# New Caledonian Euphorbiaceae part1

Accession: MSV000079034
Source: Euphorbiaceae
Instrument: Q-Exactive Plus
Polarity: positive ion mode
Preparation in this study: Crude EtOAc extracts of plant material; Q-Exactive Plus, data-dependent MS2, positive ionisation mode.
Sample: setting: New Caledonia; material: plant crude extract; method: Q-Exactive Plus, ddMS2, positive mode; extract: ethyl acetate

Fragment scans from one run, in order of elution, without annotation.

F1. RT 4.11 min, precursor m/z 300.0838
# Intense (above 40% of base peak)
228.065,300.087
# Moderate (10-40%)
257.068,285.063
# Faint (below 10%)
95.086,161.096,189.127,197.096,199.112,211.112,212.070,229.072,239.058,240.065,242.044,244.060,254.044,256.060,270.042,272.091,281.189,286.066

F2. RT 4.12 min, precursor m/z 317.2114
# Intense (above 40% of base peak)
135.081
# Moderate (10-40%)
69.071,81.071,93.070,95.086,107.086,109.102,119.086,121.101,133.101,145.101,149.096,153.091,159.117,173.132,187.111,201.127,215.143,271.207,299.199,302.093,317.209

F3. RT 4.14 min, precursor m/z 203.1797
# Intense (above 40% of base peak)
95.086,147.117,203.180
# Moderate (10-40%)
81.070,93.070,105.070,107.086,109.101,119.086,121.101,133.101,161.133,175.148
# Faint (below 10%)
67.055,69.034,69.071,83.086,84.960,91.055,123.117,135.116,136.112

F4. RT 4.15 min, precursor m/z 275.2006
# Intense (above 40% of base peak)
81.070,91.054,93.070,105.070,119.086,133.101,147.117,159.117,275.200
# Moderate (10-40%)
55.055,67.055,69.070,79.055,83.086,95.086,107.086,117.070,121.101,131.086,145.101,161.133,215.107

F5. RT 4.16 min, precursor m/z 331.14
# Intense (above 40% of base peak)
300.086
# Moderate (10-40%)
301.090,315.110
# Faint (below 10%)
282.077,302.092,316.113,331.137

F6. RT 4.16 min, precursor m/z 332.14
# Intense (above 40% of base peak)
301.090
# Moderate (10-40%)
300.086,302.092,316.113
# Faint (below 10%)
283.079,317.116,332.139

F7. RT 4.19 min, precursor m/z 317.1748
# Intense (above 40% of base peak)
159.080,165.055
# Moderate (10-40%)
97.065,109.101,135.080,137.096,151.112,165.091,167.034,177.055,179.106,191.107,205.086,317.175
# Faint (below 10%)
69.070,95.086,133.101,145.028,151.075,215.107,231.102,239.143

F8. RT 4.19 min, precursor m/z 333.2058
# Intense (above 40% of base peak)
137.096,151.111,231.138,315.196,333.205
# Moderate (10-40%)
81.071,93.070,107.086,109.101,119.086,121.065,121.101,133.101,163.075,177.091,179.107,191.143,201.127,203.143,257.190,302.091,303.095

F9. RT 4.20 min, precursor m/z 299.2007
# Intense (above 40% of base peak)
135.081,189.127,299.200
# Moderate (10-40%)
69.070,95.086,107.086,109.101,119.086,121.102,145.101,147.117,157.101,159.117,171.117,175.112,187.112,197.132,199.149,201.128,215.142,257.191,281.191

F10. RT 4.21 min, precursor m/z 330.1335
# Intense (above 40% of base peak)
300.087
# Moderate (10-40%)
315.110,330.133
# Faint (below 10%)
193.049,282.076,301.090

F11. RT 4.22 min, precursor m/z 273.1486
# Intense (above 40% of base peak)
227.143,255.138
# Moderate (10-40%)
171.080,185.096,213.091,237.127,273.149
# Faint (below 10%)
69.071,81.070,121.065,147.081,159.080,173.096,187.075,195.081,199.075,199.112,212.119,213.126,225.043,228.146,256.142

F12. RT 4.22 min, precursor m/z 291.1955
# Intense (above 40% of base peak)
107.049,149.096
# Moderate (10-40%)
93.070,95.086,97.065,107.086,121.065,135.080,175.111
# Faint (below 10%)
55.018,67.055,69.070,79.055,81.070,105.070,109.102,119.086,131.086,133.101,235.009,253.020,291.194

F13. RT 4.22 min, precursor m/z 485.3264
# Intense (above 40% of base peak)
95.086,119.086,187.148,189.164,205.159,233.153,439.324,485.329
# Moderate (10-40%)
107.086,109.102,121.102,133.101,135.117,145.101,147.117,161.132,173.132,175.148,191.143,203.143,215.144,421.310

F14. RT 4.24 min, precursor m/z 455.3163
# Intense (above 40% of base peak)
95.086,107.086,119.086,121.101,133.101,147.117,159.117,161.132,173.132,187.148,189.127,201.164
# Moderate (10-40%)
105.070,109.102,135.117,145.101,149.132,175.148,185.132,189.163,215.180,437.306

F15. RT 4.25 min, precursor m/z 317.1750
# Intense (above 40% of base peak)
159.080,165.055,317.175
# Moderate (10-40%)
63.894,97.065,109.101,127.076,137.096,151.112,179.107,191.107,199.112,205.086
# Faint (below 10%)
81.070,133.101,135.080,151.076,165.091,171.117,215.107,231.102,239.143

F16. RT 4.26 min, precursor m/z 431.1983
# Intense (above 40% of base peak)
220.087,313.145,431.198
# Moderate (10-40%)
195.091,237.113
# Faint (below 10%)
119.060,221.090,238.117,314.148

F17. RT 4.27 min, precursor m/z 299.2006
# Intense (above 40% of base peak)
185.096,197.096,199.111,211.111,243.174,281.190,299.200
# Moderate (10-40%)
69.070,81.070,95.086,109.101,119.086,133.101,145.101,147.080,161.096,173.095,175.112,187.111,225.127,255.174,257.190

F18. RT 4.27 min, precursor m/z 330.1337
# Intense (above 40% of base peak)
300.086
# Moderate (10-40%)
315.110,330.133
# Faint (below 10%)
84.081,202.087,301.090,312.196

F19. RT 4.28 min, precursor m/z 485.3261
# Intense (above 40% of base peak)
95.086,107.086,109.101,119.086,121.101,135.117,145.101,147.117,159.117,173.133,175.148,187.148,189.164,205.159,233.154,485.322
# Moderate (10-40%)
133.101,161.132,171.117,177.164,185.132,439.319

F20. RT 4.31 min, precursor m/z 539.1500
# Intense (above 40% of base peak)
153.018
# Moderate (10-40%)
132.057,161.059,179.034,192.078,209.080,257.044,258.047,286.046,287.052,325.069
# Faint (below 10%)
133.064,160.052,171.028,173.060,181.086,191.070,193.084,259.053,288.058,446.094,478.120

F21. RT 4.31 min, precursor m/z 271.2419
# Intense (above 40% of base peak)
271.242
# Moderate (10-40%)
63.948,81.070,95.086,105.070,107.086,109.101,119.086,121.101,123.117,133.101,135.117,147.117,149.132,161.132,175.148,187.148,189.164,201.163,215.179,229.195
# Faint (below 10%)
93.070

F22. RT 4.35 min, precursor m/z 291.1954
# Intense (above 40% of base peak)
107.049,139.038,149.096
# Moderate (10-40%)
65.885,67.055,79.055,93.070,95.049,95.086,97.065,107.086,119.086,121.065,123.044,147.044,147.080,235.005,242.246,291.194
# Faint (below 10%)
81.070,105.070,253.014

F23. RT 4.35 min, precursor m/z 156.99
# Intense (above 40% of base peak)
115.964
# Moderate (10-40%)
74.938,92.949,97.008,106.992,125.003,133.975
# Faint (below 10%)
53.940,72.938,78.997,90.948,110.072,113.964,114.965,116.973,126.956,131.974,132.976,133.951,144.965,151.961,156.991

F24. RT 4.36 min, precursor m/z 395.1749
# Intense (above 40% of base peak)
98.097,311.117
# Moderate (10-40%)
182.154
# Faint (below 10%)
58.050,63.907,81.070,85.065,95.086,121.101,123.032,133.102,147.117,187.150,214.028,312.121,376.173,395.178

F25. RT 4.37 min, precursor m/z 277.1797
# Intense (above 40% of base peak)
235.169
# Moderate (10-40%)
57.071,179.106,259.169,277.180
# Faint (below 10%)
69.070,81.070,93.070,95.086,105.070,107.086,119.085,121.065,121.101,135.117,159.117,161.132,187.112,189.127,213.163,231.174,236.173

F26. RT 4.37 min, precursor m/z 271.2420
# Intense (above 40% of base peak)
109.101,271.242
# Moderate (10-40%)
81.070,93.070,95.086,105.070,107.086,119.085,121.101,123.117,133.101,135.117,149.133,161.132,163.148,175.148,187.148,189.163,201.164,215.179
# Faint (below 10%)
69.070,147.116

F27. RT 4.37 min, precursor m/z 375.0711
# Intense (above 40% of base peak)
342.037,360.047,375.071
# Moderate (10-40%)
329.029,344.052,345.023
# Faint (below 10%)
271.024,273.039,286.047,288.062,299.019,301.034,303.086,314.042,315.051,316.058,317.029,326.043,331.044,343.041,359.039,361.051

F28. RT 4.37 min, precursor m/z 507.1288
# Intense (above 40% of base peak)
257.044,286.047,415.081,447.107
# Moderate (10-40%)
151.075,162.067,285.039,287.054,387.086,432.083,507.127
# Faint (below 10%)
130.042,131.049,147.043,148.052,153.018,161.060,258.047,270.052,297.039,416.084,448.110

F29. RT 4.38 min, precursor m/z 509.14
# Intense (above 40% of base peak)
153.018
# Moderate (10-40%)
131.049,162.067,171.029,179.034,258.048
# Faint (below 10%)
63.962,137.060,147.044,151.075,161.059,163.075,179.070,257.044,286.045,287.051,288.058,325.070,388.089,416.083,417.088,448.111

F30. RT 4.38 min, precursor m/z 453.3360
# Intense (above 40% of base peak)
81.070,95.086,107.086,109.101,119.085,121.101,133.101,135.117,145.101,147.117,159.117,173.132,175.148,187.148,201.163,213.164,215.179
# Moderate (10-40%)
105.070,123.117,161.133,177.164,189.164

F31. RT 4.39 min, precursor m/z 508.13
# Intense (above 40% of base peak)
153.018,257.044,286.047,415.081
# Moderate (10-40%)
131.049,151.075,162.067,179.034,258.048,285.039,287.053,387.087,416.084,447.107,448.110
# Faint (below 10%)
130.041,147.044,161.059,171.029,388.090,432.083,508.131

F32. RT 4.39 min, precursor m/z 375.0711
# Intense (above 40% of base peak)
342.037,360.047,361.050,375.071
# Moderate (10-40%)
63.932,329.029,343.041,344.052,345.023,346.027
# Faint (below 10%)
271.024,286.046,288.062,314.042,315.049,316.057,317.030,326.043,330.033,331.043,345.058,359.041

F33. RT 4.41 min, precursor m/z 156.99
# Intense (above 40% of base peak)
115.964
# Moderate (10-40%)
74.938,92.948,97.008,106.992,125.003,133.975
# Faint (below 10%)
53.940,72.938,73.938,78.998,90.948,110.071,113.964,114.965,116.973,126.955,131.974,132.975,133.951,142.077,144.966

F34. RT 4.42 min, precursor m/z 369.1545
# Intense (above 40% of base peak)
219.101,249.112
# Moderate (10-40%)
165.055,207.101,231.100,259.132,273.112,315.122
# Faint (below 10%)
147.043,161.059,173.059,175.075,189.055,193.049,213.090,233.117,245.117,261.111,285.110,287.127,303.122,333.132

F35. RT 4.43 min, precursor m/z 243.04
# Intense (above 40% of base peak)
197.036,225.031
# Moderate (10-40%)
137.060,162.067,215.046,243.042
# Faint (below 10%)
105.070,115.964,159.117,161.060,173.036,198.040,209.884,210.008,210.882,226.033,226.081,233.899

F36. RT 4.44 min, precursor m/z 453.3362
# Intense (above 40% of base peak)
81.070,95.086,107.086,109.101,121.101,133.101,135.117,159.117,161.132,175.148,187.148,201.164
# Moderate (10-40%)
105.070,119.086,123.117,149.133,173.132,177.164,185.132,189.164,199.148,215.179

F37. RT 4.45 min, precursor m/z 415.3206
# Intense (above 40% of base peak)
81.070,95.086,109.101,137.132
# Moderate (10-40%)
69.070,121.101,123.117,135.117,147.117,149.132,161.132,173.132,201.163
# Faint (below 10%)
57.070,67.055,83.086,93.070,107.086,119.086,145.101,199.148,217.123

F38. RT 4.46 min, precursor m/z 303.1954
# Intense (above 40% of base peak)
303.195
# Moderate (10-40%)
149.060,199.111
# Faint (below 10%)
81.070,83.086,95.086,109.101,121.101,123.044,135.080,151.039,161.096,175.075,175.112,187.112,201.127,208.883,213.127,225.126,226.893,267.175,285.183

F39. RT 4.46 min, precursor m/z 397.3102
# Intense (above 40% of base peak)
147.117,161.132
# Moderate (10-40%)
81.070,95.086,105.070,107.086,109.101,119.086,121.101,123.117,133.101,135.117,137.133,149.133,163.148,189.163,191.179,203.180
# Faint (below 10%)
93.070,98.097,175.148,187.148

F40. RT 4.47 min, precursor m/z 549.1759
# Intense (above 40% of base peak)
443.067,457.091,472.115,487.139
# Moderate (10-40%)
429.097,441.095,454.104,458.091,459.104
# Faint (below 10%)
415.079,426.107,427.078,427.124,430.102,439.078,440.086,444.077,445.090,455.108,473.119,488.138,513.150

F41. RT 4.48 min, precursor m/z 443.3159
# Intense (above 40% of base peak)
81.070,95.086,109.101,137.132
# Moderate (10-40%)
69.070,83.086,121.101,123.117,147.117,217.122
# Faint (below 10%)
57.071,67.055,107.086,135.117,138.136,149.132,157.101,161.132,171.117,173.133,201.164,263.127

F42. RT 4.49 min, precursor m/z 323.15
# Intense (above 40% of base peak)
292.096,323.147
# Moderate (10-40%)
293.099,307.120
# Faint (below 10%)
63.909,134.060,254.081,289.109,290.115,304.133,305.136,308.123

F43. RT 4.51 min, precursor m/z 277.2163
# Intense (above 40% of base peak)
67.055,81.070,93.070,95.086,107.086,109.102,111.081,121.101
# Moderate (10-40%)
55.055,69.070,79.055,83.086,105.070,119.086,123.117,133.101,135.117,149.132,151.112,161.132,235.169,277.216

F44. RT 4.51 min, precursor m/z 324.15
# Intense (above 40% of base peak)
293.100,324.150
# Moderate (10-40%)
294.102,308.123
# Faint (below 10%)
134.060,135.063,290.114,291.120,292.097,305.136,306.139,307.117,309.126

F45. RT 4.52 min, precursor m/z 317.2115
# Intense (above 40% of base peak)
171.117,199.112
# Moderate (10-40%)
95.086,107.086,135.080,147.117,157.101,175.112,183.117,197.132,199.148,211.148,227.143,253.195,271.205,299.200,317.211
# Faint (below 10%)
133.101,159.117,187.112,225.128,281.189

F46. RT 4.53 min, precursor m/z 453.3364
# Intense (above 40% of base peak)
81.070,95.086,107.086,109.101,119.086,121.101,133.101,145.101,147.117,159.117,175.148,187.148,189.164,201.164
# Moderate (10-40%)
93.070,105.070,135.117,161.132,173.133,203.179,213.164,215.179

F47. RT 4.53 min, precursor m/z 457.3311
# Intense (above 40% of base peak)
81.070,95.086,123.117,137.132
# Moderate (10-40%)
69.070,109.101,213.127,215.143
# Faint (below 10%)
57.071,67.055,83.086,97.102,107.086,121.101,133.101,135.117,149.133,159.117,171.117,197.132,201.127,225.164

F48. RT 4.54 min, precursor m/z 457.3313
# Intense (above 40% of base peak)
81.070,95.086,137.132
# Moderate (10-40%)
69.070,96.089,109.101,123.117,138.136,215.143
# Faint (below 10%)
57.071,67.055,83.086,107.086,110.105,121.101,124.120,133.101,135.117,149.133,171.117,201.127,213.127

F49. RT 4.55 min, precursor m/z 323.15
# Intense (above 40% of base peak)
292.096,323.147
# Moderate (10-40%)
293.100,307.120
# Faint (below 10%)
63.956,63.960,134.060,239.058,254.081,289.110,290.116,304.132,305.135,308.123

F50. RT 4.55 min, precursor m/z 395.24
# Intense (above 40% of base peak)
98.097,311.117
# Moderate (10-40%)
182.154,335.218,395.240
# Faint (below 10%)
57.070,81.070,85.065,95.086,96.081,99.100,105.070,107.085,119.086,133.101,135.117,145.101,147.117,195.099,221.114,294.089,312.121

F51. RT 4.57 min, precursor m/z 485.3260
# Intense (above 40% of base peak)
95.086,119.086,173.132,215.143,421.311,439.322,467.317
# Moderate (10-40%)
107.086,109.101,121.101,133.102,145.101,147.117,159.116,161.132,175.148,187.149,189.164,201.128,205.159,233.153,485.328

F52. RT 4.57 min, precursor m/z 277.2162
# Intense (above 40% of base peak)
67.055,79.055,81.070,93.070,95.086,107.086,121.101,135.117,277.216
# Moderate (10-40%)
55.018,55.055,69.070,83.086,91.055,105.070,109.102,111.080,119.086,133.101,147.116,149.132,151.111

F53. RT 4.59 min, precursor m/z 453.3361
# Intense (above 40% of base peak)
81.070,95.086,105.070,107.086,109.101,119.086,121.101,133.101,145.101,147.117,159.117,161.132,175.148,187.148,189.164,201.164,203.179,215.179
# Moderate (10-40%)
93.070,135.117,173.132,199.148

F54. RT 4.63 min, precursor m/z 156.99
# Intense (above 40% of base peak)
115.964
# Moderate (10-40%)
74.938,97.008,106.992,125.003,133.975
# Faint (below 10%)
53.940,72.938,73.938,78.997,92.948,110.072,113.964,114.966,116.972,126.955,131.974,133.951,142.077,144.966,156.991

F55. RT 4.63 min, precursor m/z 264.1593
# Intense (above 40% of base peak)
123.044,166.050
# Moderate (10-40%)
57.071,95.049,149.023,264.159
# Faint (below 10%)
63.902,63.905,93.034,111.044,124.047,148.039,167.053

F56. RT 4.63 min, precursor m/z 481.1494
# Intense (above 40% of base peak)
167.034
# Moderate (10-40%)
162.067,185.044,193.050
# Faint (below 10%)
67.018,130.041,131.049,133.065,137.060,147.044,150.068,153.018,161.059,163.039,163.072,165.055,168.037,177.055,178.062,187.039,203.033,273.076

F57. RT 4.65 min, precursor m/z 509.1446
# Intense (above 40% of base peak)
271.060,300.062,491.133
# Moderate (10-40%)
272.065,299.055,301.070,479.133,509.144
# Faint (below 10%)
161.060,167.034,178.062,191.070,192.078,284.067,285.076,311.054,341.065,355.082,430.106,461.085,476.110,492.136

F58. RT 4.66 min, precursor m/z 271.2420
# Intense (above 40% of base peak)
81.070,95.086,109.102,161.132,175.148,189.163,271.242
# Moderate (10-40%)
67.055,69.070,93.070,105.070,107.086,119.085,121.101,123.117,133.101,135.117,147.117,149.132,163.148,201.164,215.180

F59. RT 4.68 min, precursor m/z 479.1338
# Intense (above 40% of base peak)
257.044,479.133
# Moderate (10-40%)
180.078,271.060,285.039,286.047
# Faint (below 10%)
105.070,133.065,161.059,177.057,194.094,258.048,287.054,297.040,299.054,300.062,301.070,311.055,421.089,449.121,461.122,464.112

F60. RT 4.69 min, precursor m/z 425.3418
# Intense (above 40% of base peak)
81.070,95.086,107.086,109.101,121.101,123.117,133.101,135.117,147.117,159.117,161.132
# Moderate (10-40%)
69.070,93.070,105.070,119.086,137.133,145.101,149.133,173.132,175.148,189.164,227.179

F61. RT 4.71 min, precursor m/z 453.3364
# Intense (above 40% of base peak)
81.070,93.070,95.086,107.086,109.101,119.086,121.101,133.101,135.117,145.101,147.117,159.117,161.133,173.132,175.148,187.148,189.164,199.148,201.164
# Moderate (10-40%)
105.070,177.163,203.179

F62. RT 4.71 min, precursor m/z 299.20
# Intense (above 40% of base peak)
107.086,121.101,135.080,149.096,299.201
# Moderate (10-40%)
93.070,95.086,105.070,109.101,119.086,123.081,131.086,133.101,135.117,145.101,159.117,161.096,163.112,173.132,175.112,187.112,201.127

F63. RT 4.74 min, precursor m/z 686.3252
# Intense (above 40% of base peak)
357.114,375.125,389.141,657.324,686.327
# Moderate (10-40%)
355.098,373.109,387.126,407.153,453.172,520.189,521.195,653.293,658.328
# Faint (below 10%)
159.117,358.119,359.129,369.114,371.129,390.147,468.198,627.305
